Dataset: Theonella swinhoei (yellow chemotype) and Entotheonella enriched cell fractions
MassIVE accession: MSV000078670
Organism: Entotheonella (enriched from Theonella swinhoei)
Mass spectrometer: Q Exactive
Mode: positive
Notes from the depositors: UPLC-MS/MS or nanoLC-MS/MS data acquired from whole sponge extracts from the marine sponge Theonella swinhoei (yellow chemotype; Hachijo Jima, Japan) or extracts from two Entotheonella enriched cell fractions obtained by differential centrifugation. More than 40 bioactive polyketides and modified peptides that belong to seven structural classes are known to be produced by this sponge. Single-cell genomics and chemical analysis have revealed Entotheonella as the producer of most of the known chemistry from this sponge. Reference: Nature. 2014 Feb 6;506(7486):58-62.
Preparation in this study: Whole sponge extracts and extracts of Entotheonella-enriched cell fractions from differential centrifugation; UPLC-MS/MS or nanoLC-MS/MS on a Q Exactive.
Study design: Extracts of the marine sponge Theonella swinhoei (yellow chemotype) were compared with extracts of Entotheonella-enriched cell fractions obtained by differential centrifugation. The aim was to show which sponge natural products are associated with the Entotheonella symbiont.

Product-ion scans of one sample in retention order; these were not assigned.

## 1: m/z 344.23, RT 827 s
strong (>30%): 98.9847 174.9922
medium (5-30%): 89.0603 133.0861 176.9891 251.0000
weak (<5%): 80.9485 116.9951 252.9971

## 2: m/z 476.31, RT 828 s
strong (>30%): 113.0601 133.0861
medium (5-30%): 105.0339 106.0524 114.0633 167.0700 173.0598 177.1124 211.1481 225.0428 239.0940 299.0619
weak (<5%): 99.0445 103.0758 107.9669 117.0913 131.0703 134.0893 139.0752 151.1118 167.0556 168.0742 169.1016 175.0757 179.1068 197.1167 239.1255 241.1438 461.2343 474.2144

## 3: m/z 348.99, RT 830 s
strong (>30%): 98.9846
medium (5-30%): 113.0600 139.0155 176.9890 185.0630
weak (<5%): 57.0707 71.0863 80.9485 87.0445 89.0603 100.9889 101.0602 116.9952 123.1169 174.9922 227.2006 249.0780 308.8994

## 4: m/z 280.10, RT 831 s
strong (>30%): 149.0234 160.9895 179.0002
medium (5-30%): 118.9429 136.9532 150.0267 180.0026
weak (<5%): 90.9482 161.9919 177.0050 197.0106

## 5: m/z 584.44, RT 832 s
strong (>30%): 227.2005
medium (5-30%): 133.0861 167.0703 173.0598 177.1124 228.2040
weak (<5%): 149.0598 169.1015 179.1066 187.1117 197.0965 197.1173 216.1235 239.1277 241.1432 255.1384 285.1110 287.1270 371.2187 521.2759 550.2619 551.2672

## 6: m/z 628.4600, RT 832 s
strong (>30%): 227.2006
medium (5-30%): 133.0861 173.0598 177.1124 228.2040 287.1273
weak (<5%): 147.1017 149.0598 167.0703 169.1015 179.1068 187.1120 197.0965 197.1174 211.1483 217.0867 239.1278 241.1437 255.1379 285.1107 301.1440 521.2746

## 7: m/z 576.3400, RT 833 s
strong (>30%): 133.0861 181.0860 225.1121
medium (5-30%): 134.0895 135.0806 137.0961 149.0598 151.1118 153.0910 155.0705 155.1066 163.0753 165.0910 167.0703 169.0496 173.0597 173.0809 177.1126 179.1067 183.1016 187.1119 197.1171 198.1118 207.1010 215.1064 217.1064 226.1155 227.1280 239.1274 241.1431 259.1335 285.0087 437.2365 521.2750 541.3016
weak (<5%): 175.0755

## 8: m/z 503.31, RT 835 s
strong (>30%): 113.0601 133.0861
medium (5-30%): 105.0340 114.0633 125.0001 167.0556 167.0703 173.0598 177.1126 179.1067 197.1172 225.1118 299.0616 418.9945 501.3399
weak (<5%): 106.0523 107.0859 115.0756 117.0914 131.0704 134.0895 135.0806 149.0599 151.1116 153.0909 169.0258 169.1003 175.0760 177.0905 178.0806 181.0863 237.1279 239.1281 241.1432

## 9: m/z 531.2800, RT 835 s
strong (>30%): 113.0601 133.0860
medium (5-30%): 114.0633 135.0805 163.0754 167.0703 173.0597 177.1123 179.1067 181.0859 187.1118 225.1118 497.2746
weak (<5%): 134.0892 137.0962 139.0755 149.0596 151.1118 153.0910 167.0557 169.0495 197.1176 207.1009 215.1067 217.0858 225.0426 226.1155 227.1287 239.0957 239.1279 259.1326 299.0615 393.2097 437.2381 498.2782 529.2662

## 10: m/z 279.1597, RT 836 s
strong (>30%): 118.9429 136.9533 149.0234 160.9895 179.0001
medium (5-30%): 57.0707 81.0009 90.9483 109.0319 150.0267 180.0025
weak (<5%): 72.9378 95.0164 116.9476 119.0527 123.0476 130.9791 131.9871 148.9898 151.0784 158.9942 161.9918 177.0049 197.0110

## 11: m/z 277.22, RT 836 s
strong (>30%): 149.0234
medium (5-30%): 81.0009 109.0320 177.0051 249.1880
weak (<5%): 95.0164 123.0476 137.0629 151.0784 158.9942 161.0990 167.0340 176.9849 193.1255 235.1691

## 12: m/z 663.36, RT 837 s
strong (>30%): 225.1120
medium (5-30%): 137.0962 149.0599 153.0912 157.0859 163.0754 167.0706 169.0490 169.1012 173.0597 175.0757 177.1125 179.1065 181.0861 181.1219 183.1015 187.1117 197.1171 207.1013 215.1064 217.0857 226.1156 227.1278 239.1273 241.1427 259.1327 437.2358 481.2646 525.2901 629.3512
weak (<5%): 149.0962 155.1068 165.0910 171.1170 195.0799 197.0964

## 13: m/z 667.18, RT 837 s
strong (>30%): 359.0282 360.0287
medium (5-30%): 149.0451 167.0556 167.0703 173.0598 177.1124 197.1174 225.0429 227.1276 239.0949 239.1276 241.1431 245.0959 285.0095 299.0615 341.0176 342.9954 355.0698 361.0265 418.9944 547.3096
weak (<5%): 149.0595 153.0909 175.0762 179.1065 225.1104 226.0431 268.9779 286.0099 323.1611 324.9865 343.9966 356.0698 413.1942 521.2733

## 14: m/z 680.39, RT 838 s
strong (>30%): 225.1121 241.1434
medium (5-30%): 149.0600 149.0964 151.1117 153.0912 155.1068 157.0861 163.0755 165.0910 167.0557 167.0704 173.0599 175.0757 177.1127 179.1067 181.0863 181.1218 183.1019 197.0963 197.1173 207.1013 225.0426 226.1154 227.1278 239.0933 239.1274 240.1321 242.1473 247.1118 299.0614 437.2385 678.4452
weak (<5%): 169.1012 219.1014 379.1739

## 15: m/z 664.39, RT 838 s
strong (>30%): 173.0598 177.1127 187.1119 225.1119 227.1277 241.1432
medium (5-30%): 149.0600 151.1116 153.0912 155.1071 157.0860 163.0753 165.0913 167.0703 169.1011 175.0760 179.1065 181.0865 181.1224 183.1018 197.0964 197.1173 207.1018 213.0912 215.1068 217.0860 226.1153 239.1273 259.1326 367.2134 393.2120 437.2358 481.2638 521.2747 525.2909 629.3502

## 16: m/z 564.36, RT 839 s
strong (>30%): 133.0861 197.1171
medium (5-30%): 125.0000 131.0704 134.0893 135.0805 151.1117 153.0908 167.0704 169.0259 169.1012 173.0599 175.0757 176.0939 177.0897 177.1126 179.1065 195.1015 211.1481 239.1269 240.1314 241.1435 242.1462 255.1386 380.1686 425.8277 437.2331 481.2604 521.2754 534.2666 562.2724
weak (<5%): 139.0753 149.0599 197.0966 219.1022 221.1355

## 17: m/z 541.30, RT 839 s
strong (>30%): 113.0601 227.2005
medium (5-30%): 133.0860 167.0703 173.0599 177.1123 187.1117 197.0963 217.0860 228.2038 287.1274 301.0587
weak (<5%): 114.0632 147.1016 149.0594 151.1121 153.0909 167.0555 169.1009 175.0761 179.1062 189.0910 197.1173 199.1693 215.1068 225.0910 239.1274 241.1227 241.1440 255.1378 269.1160 285.1117 299.0608 300.0619 302.0592

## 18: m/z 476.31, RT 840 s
strong (>30%): 113.0600 133.0860
medium (5-30%): 105.0338 106.0523 114.0632 134.0893 167.0554 167.0703 169.1007 173.0598 175.0756 177.1123 197.1167 211.1480 225.0428 239.0943 299.0615 474.2178
weak (<5%): 99.0445 103.0756 121.0651 131.0703 139.0754 149.0452 149.0602 151.1117 168.0737 179.1064 217.0851 226.0429 239.1234 241.1427 255.1386 285.0093 300.0613 355.0700

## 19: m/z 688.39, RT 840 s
strong (>30%): 113.0601 133.0860
medium (5-30%): 105.0339 107.9672 114.0634 167.0703 169.1009 173.0598 177.1125 211.1481 227.2005 237.1281 255.1379 283.1697 327.1594 361.0257
weak (<5%): 103.0395 106.0524 107.0862 134.0892 149.0600 153.0909 167.0556 175.0761 179.1070 209.1337 212.1518 221.1329 225.1103 228.2039 239.1232 241.1437 301.1441 359.0282 360.0279 673.3790

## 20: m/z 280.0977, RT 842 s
strong (>30%): 118.9429 136.9532 149.0233 160.9895 179.0001
medium (5-30%): 57.0707 90.9483 150.0266 180.0025
weak (<5%): 72.9378 81.0009 95.0860 109.0319 116.9638 130.9792 148.9899 161.9922 177.0049 197.0110

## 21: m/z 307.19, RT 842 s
strong (>30%): 149.0233
medium (5-30%): 71.0863 98.9846 150.0267 177.0546
weak (<5%): 178.0579 305.1567

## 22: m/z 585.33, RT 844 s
strong (>30%): 227.2005
medium (5-30%): 133.0861 167.0703 173.0598 177.1127 187.1121 197.0964 217.0859 228.2040 287.1273
weak (<5%): 123.1170 149.0596 153.0910 169.1007 179.1064 189.0910 197.1173 215.1066 216.1234 225.0916 239.1274 241.1223 241.1439 269.1162 285.1115 371.2191 521.2767

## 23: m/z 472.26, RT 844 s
strong (>30%): 113.0601 217.0859
medium (5-30%): 105.0338 133.0860 167.0704 173.0599 189.0910 218.0893
weak (<5%): 103.0760 171.1380 175.0755 177.1124 179.1070 197.1172 239.1272

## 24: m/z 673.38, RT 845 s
strong (>30%): 227.2005
medium (5-30%): 169.1010 173.0597 177.1126 197.0964 217.0861 228.2040 287.1273
weak (<5%): 149.0597 151.1119 153.0910 167.0704 171.1167 175.0759 179.1063 187.1118 189.0910 195.0807 197.1173 211.1483 215.1071 225.0912 239.1277 241.1222 241.1438 255.1380 269.1172 285.1118 299.1997 317.2113 327.1588 367.2133 407.2428

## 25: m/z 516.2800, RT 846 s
strong (>30%): 113.0601 217.0860
medium (5-30%): 133.0860 167.0702 173.0599 175.0756 189.0911 218.0893 239.1273
weak (<5%): 114.0634 145.0649 151.1117 171.1379 177.1126 179.1067 195.1015 197.1170

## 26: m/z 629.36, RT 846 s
strong (>30%): 227.2005
medium (5-30%): 133.0861 173.0599 177.1127 187.1118 197.0965 217.0861 228.2039 287.1277
weak (<5%): 149.0598 153.0911 167.0705 169.1009 179.1066 189.0908 195.0805 197.1171 211.1485 215.1069 225.0918 239.1279 241.1223 241.1438 255.1380 269.1170 285.1120 521.2759

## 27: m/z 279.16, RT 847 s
strong (>30%): 149.0234 160.9896 179.0002
medium (5-30%): 81.0009 109.0320 118.9429 136.9533 150.0267 180.0026
weak (<5%): 90.9483 123.0476 151.0784 158.9941 161.9919 177.0049 197.0108 219.0479 249.1882

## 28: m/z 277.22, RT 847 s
strong (>30%): 149.0234
medium (5-30%): 81.0009 109.0320 177.0050 249.1879
weak (<5%): 123.0476 137.0629 151.0784 158.9942 161.0989 167.0338 176.9850 193.1255 219.0475

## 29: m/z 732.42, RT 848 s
strong (>30%): 169.1012 173.0599 177.1123 211.1482 237.1276 255.1382 283.1696 327.1591 717.4063
medium (5-30%): 153.0912 167.0708 175.0753 179.1065 209.1329 212.1514 217.0859 221.1332 223.1486 227.2003 239.1241 239.1454 241.1422 256.1412 283.1334 284.1734 301.1437 317.2115 321.0194 328.1631 335.2216 345.1694 367.2124 407.2440 435.2399 712.5240 730.5326

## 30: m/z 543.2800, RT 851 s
strong (>30%): 113.0601 189.0910 217.0859
medium (5-30%): 133.0860 145.0648 167.0703 173.0597 218.0892 227.2005 228.2039 239.1273
weak (<5%): 114.0634 121.0652 153.0910 171.0803 175.0755 177.1134 179.1067 190.0942 197.0961 287.1272 541.1212

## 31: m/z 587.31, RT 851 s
strong (>30%): 133.0860 189.0910 217.0859 227.2005
medium (5-30%): 145.0649 167.0704 173.0598 175.0758 177.1133 190.0944 195.1017 197.0963 216.1240 218.0892 228.2039 239.1275 287.1270 289.1439 585.3434
weak (<5%): 149.0960 153.0908 169.1013 171.0803 171.1168 177.0889 179.1062 187.1121 215.1070 225.0910 241.1441 243.1389 371.2192 437.2387 481.2629 521.2736 585.2693

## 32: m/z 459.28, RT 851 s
strong (>30%): 113.0601 133.0860
medium (5-30%): 105.0339 114.0633 125.0000 167.0555 169.0261 173.0598 177.1123 179.1065 181.0858 197.1174 225.0428 225.1117 239.0949 299.0616
weak (<5%): 98.9848 102.0681 103.0758 106.0524 121.0653 123.1171 130.1589 131.0706 134.0894 135.0808 149.0450 151.1117 167.0703 169.1012 175.0754 236.1503 239.1278 241.1437 325.2121 457.3141

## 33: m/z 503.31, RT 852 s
strong (>30%): 113.0600 133.0859
medium (5-30%): 105.0339 114.0633 125.0001 167.0703 173.0596 177.1126 179.1066 197.1174 241.1433 418.9947 501.3393
weak (<5%): 106.0521 117.0910 121.0650 131.0704 134.0891 149.0597 151.1117 153.0911 167.0555 169.0260 169.1011 175.0759 177.0898 181.0857 217.0860 225.1109 239.1278 299.0625

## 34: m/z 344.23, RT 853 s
strong (>30%): 98.9847 174.9922
medium (5-30%): 89.0603 133.0860 176.9891 251.0000
weak (<5%): 252.9969

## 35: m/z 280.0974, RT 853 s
strong (>30%): 118.9429 136.9533 149.0234 160.9896 179.0002
medium (5-30%): 57.0708 90.9483 150.0267 180.0026
weak (<5%): 72.9378 81.0010 109.0321 141.0005 148.9913 161.9922 177.0050 197.0108 219.0477

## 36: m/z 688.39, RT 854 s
strong (>30%): 113.0601 133.0860 211.1481
medium (5-30%): 105.0339 114.0633 167.0702 169.1011 173.0597 177.1124 212.1515 221.1330 223.1482 227.2006 237.1277 239.1474 255.1379 256.1411 283.1690 301.1448 327.1591 361.0262
weak (<5%): 105.0702 107.0859 107.9672 134.0895 149.0596 153.0909 155.0856 175.0755 179.1068 209.1328 273.1498 321.0200 345.1697 359.0284 360.0287

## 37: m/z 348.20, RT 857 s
strong (>30%): 98.9847 113.0601
medium (5-30%): 114.0633 174.9922 176.9891
weak (<5%): 80.9485 89.0603 185.0632 227.2005 252.9972 272.9817

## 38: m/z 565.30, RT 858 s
strong (>30%): 133.0860 169.1011 211.1481 227.2004
medium (5-30%): 155.0856 167.0704 173.0597 177.1127 179.1066 195.0808 197.1174 212.1515 221.1330 223.0754 223.1486 237.1274 239.1271 239.1488 241.1432 255.1378 283.1696 285.1118 380.1697 534.2672 563.2750
weak (<5%): 134.0894 151.1116 153.0911 170.1043 175.0759 183.1168 197.0966 321.0200 393.2126 437.2356 481.2658

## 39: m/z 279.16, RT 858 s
strong (>30%): 149.0234 160.9895 179.0002
medium (5-30%): 81.0009 109.0319 118.9429 136.9533 150.0267 180.0027
weak (<5%): 90.9482 116.9637 123.0476 151.0784 161.9918 177.0049 197.0107 219.0479 249.1879

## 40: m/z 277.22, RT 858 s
strong (>30%): 149.0234
medium (5-30%): 81.0009 109.0319 177.0049
weak (<5%): 123.0476 137.0629 151.0785 158.9942 161.0989 176.9847 193.1255 219.0477 249.1879
